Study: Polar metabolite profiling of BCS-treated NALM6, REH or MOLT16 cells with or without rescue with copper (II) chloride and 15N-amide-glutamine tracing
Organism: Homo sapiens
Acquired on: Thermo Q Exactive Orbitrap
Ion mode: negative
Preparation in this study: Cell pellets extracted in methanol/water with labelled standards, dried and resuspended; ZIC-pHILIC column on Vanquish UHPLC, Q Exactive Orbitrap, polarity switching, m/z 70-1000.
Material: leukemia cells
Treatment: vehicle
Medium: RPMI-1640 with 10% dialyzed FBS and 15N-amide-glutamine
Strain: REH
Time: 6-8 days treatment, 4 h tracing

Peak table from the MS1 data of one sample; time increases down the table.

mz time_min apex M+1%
91.030 0.18 7.1e5 -
132.058 0.33 1.1e6 6
120.058 0.33 7.6e5 -
145.054 0.33 7.2e5 7
163.064 0.33 6.4e5 -
133.054 0.33 5.8e5 -
150.069 0.33 4.7e5 -
171.069 0.33 4.5e5 -
147.069 0.33 3.9e5 -
159.069 0.33 3.5e5 -
177.080 0.33 2.6e5 -
189.080 0.33 2.5e5 -
160.053 0.33 2.3e5 -
146.074 0.33 2.3e5 -
172.064 0.33 1.9e5 -
173.085 0.33 1.9e5 -
202.075 0.33 1.8e5 -
232.926 0.33 1.8e5 -
173.048 0.33 1.7e5 -
216.090 0.33 1.7e5 -
134.074 0.33 1.5e5 -
228.090 0.33 1.5e5 -
83.025 0.36 1.4e6 -
105.047 0.36 2.1e5 -
80.965 0.46 1.8e6 -
107.038 0.58 8.7e5 -
122.038 0.58 6.5e5 -
108.022 0.58 3.7e5 -
179.059 0.58 3.0e5 -
94.005 0.58 2.9e5 -
152.048 0.58 2.7e5 -
107.026 0.58 2.4e5 -
90.010 0.58 2.3e5 -
126.033 0.58 2.3e5 -
140.048 0.58 2.0e5 -
80.965 1.41 1.5e6 -
90.010 1.44 2.0e5 -
232.926 1.46 2.1e5 -
812.547 1.64 4.4e5 -
859.533 1.64 1.5e5 -
885.552 1.66 2.1e6 51
883.536 1.66 8.0e5 -
747.520 1.66 6.9e5 -
836.546 1.66 5.5e5 43
834.531 1.66 5.0e5 -
786.531 1.66 4.8e5 45
861.551 1.66 4.2e5 -
838.562 1.66 3.7e5 52
789.551 1.66 3.1e5 -
911.567 1.66 2.5e5 47
83.025 1.69 1.9e6 -
109.042 1.69 1.9e6 6
91.030 1.69 9.8e5 -
484.307 1.69 8.6e5 24
148.053 1.69 8.1e5 -
136.053 1.69 7.3e5 -
134.038 1.69 6.1e5 -
110.038 1.69 5.1e5 -
125.037 1.69 3.6e5 -
888.569 1.69 2.6e5 51
179.059 1.69 2.4e5 -
119.027 1.69 2.3e5 -
152.048 1.69 2.2e5 -
108.022 1.69 2.2e5 -
135.069 1.69 2.1e5 -
166.064 1.69 2.1e5 -
187.064 1.69 2.0e5 -
161.048 1.69 2.0e5 -
282.281 1.69 1.9e5 -
151.053 1.69 1.8e5 -
127.053 1.69 1.7e5 -
140.048 1.69 1.5e5 -
146.038 1.69 1.5e5 -
626.272 1.71 2.5e5 -
654.304 1.71 1.5e6 30
857.520 1.71 2.8e5 53
434.310 1.71 2.8e5 26
750.546 1.71 2.6e5 -
298.944 1.71 2.5e5 -
534.304 1.71 2.4e5 19
284.260 1.71 2.3e5 -
913.582 1.71 1.9e5 -
774.543 1.71 1.9e5 -
738.510 1.71 1.6e5 -
768.555 1.71 1.5e5 -
846.588 1.73 1.0e6 50
788.548 1.73 7.2e5 -
792.540 1.73 7.0e5 -
766.542 1.73 6.6e5 -
887.563 1.73 6.4e5 -
748.527 1.73 5.8e5 47
868.573 1.73 5.8e5 -
722.514 1.73 5.5e5 40
884.540 1.73 4.9e5 -
760.515 1.73 4.8e5 -
835.535 1.73 4.5e5 -
842.557 1.73 4.2e5 70
844.572 1.73 3.7e5 46
746.514 1.73 3.5e5 -
764.525 1.73 3.4e5 53
